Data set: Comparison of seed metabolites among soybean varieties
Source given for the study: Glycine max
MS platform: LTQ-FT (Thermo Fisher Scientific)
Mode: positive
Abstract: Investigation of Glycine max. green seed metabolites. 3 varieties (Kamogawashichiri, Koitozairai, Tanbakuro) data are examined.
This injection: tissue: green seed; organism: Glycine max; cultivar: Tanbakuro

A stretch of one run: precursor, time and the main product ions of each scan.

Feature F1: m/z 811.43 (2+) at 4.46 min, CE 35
665.82;9.2, 666.59;6.7, 680.12;55.7, 681.14;12.9, 722.66;15.2, 728.05;9.4, 736.67;100.0, 737.55;20.1, 787.84;8.4, 788.60;10.4, 793.25;9.0, 1065.54;7.1, 1066.63;5.3, 1164.62;19.1, 1165.62;11.4, 1166.63;4.4, 1221.71;7.5

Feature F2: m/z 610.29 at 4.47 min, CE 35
195.18;16.6, 236.22;7.9, 365.23;12.2, 366.29;4.4, 368.25;10.2, 395.20;4.7, 396.70;18.0, 397.33;81.9, 398.31;26.9, 436.19;11.1, 448.25;100.0, 449.23;26.6, 450.36;4.9, 577.32;25.5, 578.26;9.1

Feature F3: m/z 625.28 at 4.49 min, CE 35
195.15;4.8, 381.23;10.1, 395.25;16.9, 396.27;4.5, 411.44;7.0, 413.30;46.2, 414.36;13.6, 448.30;5.2, 593.31;15.7, 594.34;6.0, 607.37;100.0, 608.37;38.4, 609.41;4.7

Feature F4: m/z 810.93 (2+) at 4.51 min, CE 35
666.02;19.6, 666.90;8.9, 680.09;67.5, 680.99;8.8, 722.67;19.9, 727.65;4.8, 736.64;100.0, 737.56;24.9, 788.24;15.2, 794.14;4.3, 1065.56;11.2, 1066.54;6.7, 1164.52;22.0, 1165.60;10.5, 1166.64;5.1, 1221.66;10.9, 1222.64;5.8

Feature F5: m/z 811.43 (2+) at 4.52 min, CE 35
308.32;4.7, 666.19;17.7, 679.86;31.6, 680.60;32.6, 722.32;11.0, 723.18;11.5, 736.67;100.0, 737.69;14.7, 788.11;16.8, 793.23;7.5, 794.16;5.4, 994.54;4.9, 1065.52;7.1, 1164.59;17.7, 1165.62;13.8, 1221.61;8.8, 1222.63;6.1

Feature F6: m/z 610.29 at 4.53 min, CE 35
195.05;15.4, 236.18;6.5, 365.25;15.1, 366.36;5.7, 368.37;10.6, 395.34;4.1, 396.55;12.9, 397.30;91.2, 398.34;22.9, 436.24;11.9, 448.27;100.0, 449.29;19.9, 577.33;25.3, 578.33;7.9

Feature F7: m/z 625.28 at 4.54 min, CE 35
381.29;8.7, 395.29;16.2, 396.35;4.1, 413.29;55.3, 414.37;17.1, 593.34;13.0, 594.24;6.3, 607.32;100.0, 608.40;38.8

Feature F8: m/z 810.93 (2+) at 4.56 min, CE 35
666.10;23.7, 680.10;52.4, 681.09;12.1, 722.62;16.1, 727.68;5.9, 736.67;100.0, 737.55;21.9, 787.93;6.8, 788.60;10.9, 793.14;7.4, 794.00;6.1, 994.51;4.0, 1065.56;7.7, 1066.60;6.7, 1164.62;17.7, 1165.58;9.8, 1166.66;4.6, 1221.59;7.8, 1222.71;5.5

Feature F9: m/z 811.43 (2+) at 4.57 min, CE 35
666.09;18.2, 680.11;52.6, 681.09;10.7, 722.67;15.3, 727.81;4.5, 736.65;100.0, 737.61;27.2, 788.15;18.9, 793.19;7.3, 1065.54;7.1, 1066.63;4.0, 1164.60;18.7, 1165.55;10.6, 1221.61;6.8, 1222.65;4.0

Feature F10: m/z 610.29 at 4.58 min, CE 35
195.07;15.4, 236.22;7.6, 365.33;12.7, 368.41;7.8, 395.30;4.8, 397.19;100.0, 398.23;21.7, 436.18;13.1, 448.29;95.4, 449.28;23.5, 577.37;22.8, 578.31;7.2

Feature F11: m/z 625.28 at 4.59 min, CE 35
195.21;9.2, 354.31;5.7, 381.35;6.2, 395.36;20.1, 411.26;4.7, 413.27;64.5, 414.31;11.2, 593.37;16.2, 594.30;4.3, 607.32;100.0, 608.32;43.0, 609.42;4.2

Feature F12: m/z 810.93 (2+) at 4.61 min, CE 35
308.31;4.1, 665.85;7.4, 666.50;11.2, 680.14;61.6, 681.17;12.2, 722.62;16.7, 723.56;4.8, 727.90;5.5, 736.67;100.0, 737.55;20.1, 788.15;21.1, 793.53;10.0, 1065.52;7.5, 1066.49;5.0, 1164.62;21.0, 1165.61;11.1, 1221.61;6.6, 1222.63;5.6

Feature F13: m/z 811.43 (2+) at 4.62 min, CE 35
666.16;16.4, 680.06;49.6, 681.09;11.2, 722.71;15.7, 727.58;5.7, 736.65;100.0, 737.55;20.3, 787.94;15.2, 788.66;10.2, 792.97;5.0, 793.70;7.4, 1065.53;7.8, 1164.59;15.1, 1165.55;10.8, 1166.64;4.4, 1221.62;7.0, 1222.62;6.4

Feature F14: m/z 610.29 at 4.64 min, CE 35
195.14;17.3, 236.18;8.5, 365.22;12.8, 366.29;5.1, 368.30;12.0, 396.58;10.9, 397.28;100.0, 398.29;25.4, 436.16;13.0, 448.29;88.4, 449.29;22.2, 577.36;21.4, 578.38;7.6

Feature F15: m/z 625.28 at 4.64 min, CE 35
195.14;5.0, 381.40;12.7, 395.35;22.1, 396.37;5.6, 411.35;4.2, 413.28;56.0, 414.35;14.3, 448.29;4.5, 593.28;15.6, 594.28;5.6, 607.32;100.0, 608.32;43.9

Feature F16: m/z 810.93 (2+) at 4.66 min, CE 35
665.84;9.0, 666.49;11.3, 679.88;33.3, 680.59;32.2, 722.71;17.7, 723.75;6.4, 727.73;7.3, 736.65;100.0, 737.59;18.3, 788.17;17.3, 793.12;5.6, 994.47;4.1, 1065.55;7.7, 1164.60;20.9, 1165.56;10.2, 1166.54;4.2, 1221.68;12.2, 1222.63;5.7

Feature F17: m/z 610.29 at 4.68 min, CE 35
195.11;13.1, 236.27;7.1, 365.27;12.6, 366.29;4.5, 368.23;10.5, 395.26;4.6, 396.39;8.1, 397.31;92.7, 398.31;24.1, 436.19;11.8, 448.32;100.0, 449.32;24.9, 450.34;5.7, 577.34;21.0, 578.44;7.9

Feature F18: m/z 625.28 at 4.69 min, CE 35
195.31;4.9, 381.28;6.7, 395.34;20.9, 396.44;4.5, 411.42;9.4, 413.22;57.6, 414.22;13.8, 591.19;4.2, 593.39;15.6, 594.45;5.0, 607.35;100.0, 608.37;48.1

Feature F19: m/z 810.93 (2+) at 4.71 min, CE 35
666.11;13.9, 680.09;57.7, 681.07;17.6, 722.62;12.1, 723.53;5.1, 727.68;7.5, 736.65;100.0, 737.59;21.6, 788.19;16.5, 793.34;10.2, 994.49;5.6, 1065.47;9.3, 1164.55;19.1, 1165.59;14.8, 1166.71;4.7, 1221.58;11.4, 1222.62;5.1

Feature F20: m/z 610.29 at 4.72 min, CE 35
195.16;16.7, 236.21;7.9, 365.34;11.0, 366.33;4.4, 368.24;12.9, 395.33;5.3, 396.47;6.9, 397.33;98.2, 398.30;24.2, 436.19;14.2, 448.30;100.0, 449.30;21.8, 577.35;24.6, 578.33;8.8, 592.38;5.2

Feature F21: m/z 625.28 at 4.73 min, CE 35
381.37;8.5, 395.41;13.1, 396.38;7.8, 411.35;4.3, 413.34;40.9, 414.30;11.5, 593.33;18.5, 607.35;100.0, 608.40;31.4

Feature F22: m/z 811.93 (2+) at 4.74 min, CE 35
666.19;13.8, 680.08;58.7, 681.07;9.3, 722.61;13.4, 727.78;5.1, 736.64;100.0, 737.62;22.6, 788.18;17.0, 789.17;5.1, 793.27;6.2, 994.59;5.7, 1065.57;8.3, 1164.67;17.1, 1165.61;9.8, 1221.52;7.4, 1222.63;4.3

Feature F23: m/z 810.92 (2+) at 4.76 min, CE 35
308.33;6.6, 666.11;29.4, 667.08;4.3, 679.97;73.0, 680.61;39.0, 722.64;23.6, 723.54;5.8, 727.66;7.8, 736.37;93.3, 737.15;100.0, 788.11;28.3, 789.10;4.9, 792.85;5.1, 793.67;10.6, 794.49;4.4, 994.46;7.6, 995.52;5.3, 1065.58;17.0, 1066.62;8.7, 1164.59;38.0, 1165.61;19.2, 1166.73;6.6, 1221.60;10.8, 1222.63;8.8

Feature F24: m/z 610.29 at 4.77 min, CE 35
195.20;14.8, 236.12;6.1, 365.35;11.1, 366.29;4.4, 368.21;11.5, 395.24;4.9, 396.67;11.5, 397.35;85.4, 398.32;23.8, 399.39;4.8, 436.22;12.4, 448.27;100.0, 449.32;24.3, 577.29;24.4, 578.39;9.0

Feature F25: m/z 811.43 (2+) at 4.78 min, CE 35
665.80;12.6, 666.47;5.7, 680.06;64.7, 680.98;11.9, 722.60;14.8, 723.64;5.2, 727.49;4.6, 736.63;100.0, 737.58;28.5, 788.17;21.3, 793.23;8.9, 794.08;7.0, 1065.55;8.6, 1066.53;4.3, 1164.53;19.1, 1165.54;10.2, 1166.64;4.7, 1221.67;6.3, 1222.68;5.6

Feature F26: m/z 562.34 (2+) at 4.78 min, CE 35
307.28;5.3, 400.64;16.3, 432.62;8.3, 475.17;20.3, 531.71;22.9, 532.52;5.7, 533.68;100.0, 534.64;30.9, 553.39;8.3, 554.16;9.5, 799.39;6.0, 856.52;14.6, 857.58;8.2, 858.56;4.4

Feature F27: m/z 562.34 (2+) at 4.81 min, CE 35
210.18;5.0, 307.30;9.3, 343.45;6.2, 371.03;5.0, 400.53;27.3, 401.37;4.9, 432.53;12.8, 433.50;4.7, 441.20;10.1, 442.10;7.7, 475.16;22.1, 476.01;9.0, 483.84;7.5, 497.82;6.2, 531.42;19.4, 532.14;23.2, 533.34;91.6, 534.10;100.0, 534.92;13.3, 553.65;23.7, 799.45;9.1, 800.53;6.0, 856.54;22.5, 857.53;12.8, 858.51;7.3

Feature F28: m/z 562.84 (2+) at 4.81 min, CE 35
307.31;4.2, 343.46;4.1, 400.53;18.8, 401.51;5.9, 432.62;7.3, 441.16;5.5, 475.16;11.8, 475.96;7.9, 484.05;6.0, 531.59;17.7, 532.48;10.3, 533.61;100.0, 534.58;38.1, 553.37;11.5, 554.12;6.6, 799.45;6.4, 800.46;4.9, 856.48;13.3, 857.52;10.3, 858.52;4.4

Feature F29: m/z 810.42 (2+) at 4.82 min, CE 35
666.12;22.5, 667.12;9.8, 680.07;82.0, 681.00;21.4, 722.71;31.5, 727.63;8.8, 736.45;100.0, 737.22;71.3, 788.15;31.3, 789.32;4.4, 792.85;5.3, 793.62;9.5, 994.50;6.7, 1065.56;13.7, 1066.69;4.7, 1164.60;22.0, 1165.61;13.3, 1166.69;6.0, 1221.64;13.3, 1222.61;9.9

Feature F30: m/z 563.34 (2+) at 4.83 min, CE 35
307.32;6.0, 400.48;16.8, 432.33;6.1, 433.10;5.4, 475.10;10.5, 476.05;7.0, 497.97;5.4, 531.41;9.6, 532.11;13.2, 533.63;100.0, 534.56;31.9, 540.73;4.2, 553.63;18.9, 554.51;4.9, 799.53;5.8, 856.50;10.0, 857.55;9.3

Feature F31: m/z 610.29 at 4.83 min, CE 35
195.07;16.8, 236.15;6.8, 365.18;14.9, 368.23;13.4, 396.36;6.3, 397.30;96.8, 398.28;24.7, 436.25;13.8, 448.30;100.0, 449.29;25.2, 577.32;24.1, 578.51;8.6, 592.34;4.5

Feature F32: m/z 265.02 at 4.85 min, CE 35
224.01;100.0, 224.98;16.1, 241.75;19.4

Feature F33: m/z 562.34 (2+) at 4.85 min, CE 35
210.26;7.2, 307.27;6.6, 343.21;5.3, 370.94;5.2, 400.56;21.0, 401.44;5.0, 432.22;7.3, 433.11;7.3, 441.26;7.2, 442.11;5.2, 475.22;23.0, 531.68;36.4, 532.59;11.4, 533.41;88.5, 534.12;100.0, 534.98;15.5, 540.62;6.2, 553.30;14.2, 554.07;17.9, 799.37;6.9, 800.59;4.7, 856.50;28.4, 857.54;13.1, 858.56;7.8, 896.53;4.3

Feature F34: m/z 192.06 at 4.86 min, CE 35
150.08;18.1, 151.00;100.0, 151.97;5.2

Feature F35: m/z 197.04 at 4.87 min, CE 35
151.01;100.0

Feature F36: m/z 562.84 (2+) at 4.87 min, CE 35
307.42;4.4, 400.29;9.4, 401.09;6.7, 432.65;8.6, 475.14;16.3, 531.71;18.6, 532.82;11.8, 533.68;100.0, 534.62;28.7, 553.53;15.6, 799.34;4.4, 856.52;13.2, 857.57;8.3

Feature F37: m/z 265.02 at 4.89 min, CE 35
223.98;100.0, 225.06;20.2, 241.79;17.5

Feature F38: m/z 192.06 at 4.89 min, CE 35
150.08;21.0, 150.99;100.0, 151.96;5.3

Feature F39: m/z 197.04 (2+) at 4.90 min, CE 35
150.96;100.0

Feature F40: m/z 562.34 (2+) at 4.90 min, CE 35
307.33;4.3, 400.60;13.5, 432.32;7.8, 433.10;5.0, 441.10;4.6, 474.91;10.5, 475.69;8.6, 483.91;4.5, 531.67;17.4, 532.50;8.2, 533.65;100.0, 534.59;24.9, 553.67;12.9, 799.44;5.5, 856.46;11.6, 857.48;8.7

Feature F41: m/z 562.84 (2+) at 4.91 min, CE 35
307.28;5.1, 400.56;18.7, 432.55;10.1, 441.12;5.5, 475.13;14.5, 476.07;7.4, 483.91;4.1, 531.40;10.3, 532.16;14.9, 533.63;100.0, 534.61;29.2, 553.61;19.5, 554.71;4.7, 799.45;5.6, 856.50;12.2, 857.52;9.0, 858.55;4.8

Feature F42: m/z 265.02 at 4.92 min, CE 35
223.94;100.0, 224.98;16.4, 241.80;19.3, 242.84;4.0

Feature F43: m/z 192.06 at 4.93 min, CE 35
150.05;21.6, 150.99;100.0, 151.94;9.2

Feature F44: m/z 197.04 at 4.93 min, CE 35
150.96;100.0

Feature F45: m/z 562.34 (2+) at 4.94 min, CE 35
307.31;4.4, 400.57;14.5, 432.27;6.3, 433.03;5.6, 474.87;8.4, 475.65;9.7, 498.11;4.0, 531.69;17.4, 532.60;5.5, 533.65;100.0, 534.55;29.9, 540.62;4.2, 553.60;15.5, 554.53;4.8, 799.45;6.7, 856.53;13.3, 857.55;6.4, 858.44;5.0

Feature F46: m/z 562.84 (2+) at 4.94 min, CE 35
307.30;4.1, 400.56;18.2, 432.48;9.4, 441.68;5.3, 475.07;10.3, 531.62;18.3, 532.56;8.2, 533.61;100.0, 534.60;32.4, 553.36;11.3, 554.14;10.1, 799.43;5.4, 856.49;11.9, 857.49;8.3, 858.49;5.2

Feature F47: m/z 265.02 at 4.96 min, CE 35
223.99;100.0, 225.06;19.3, 241.78;20.2

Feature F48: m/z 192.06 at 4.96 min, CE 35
150.04;22.5, 151.02;100.0, 151.94;9.1

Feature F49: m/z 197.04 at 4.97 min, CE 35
151.01;100.0

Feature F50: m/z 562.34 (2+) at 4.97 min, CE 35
210.12;4.1, 307.30;8.2, 343.50;4.0, 400.38;22.3, 401.03;13.0, 432.48;16.2, 433.58;4.9, 441.20;7.5, 442.11;5.0, 475.08;21.3, 476.13;11.3, 484.32;11.4, 531.65;27.9, 532.52;12.5, 533.36;87.1, 534.14;100.0, 534.96;10.9, 553.31;13.4, 554.17;12.7, 799.45;8.1, 800.49;4.7, 856.55;20.5, 857.52;13.1, 858.63;5.6

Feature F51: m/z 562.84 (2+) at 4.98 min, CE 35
307.24;6.1, 400.56;25.9, 401.49;4.0, 432.61;15.1, 433.65;4.6, 441.11;6.8, 475.12;22.3, 476.06;9.0, 531.64;26.4, 533.33;79.1, 534.11;100.0, 535.10;14.6, 553.58;18.3, 554.58;6.0, 799.45;7.9, 856.56;20.2, 857.48;10.3, 858.48;7.5, 896.56;4.6
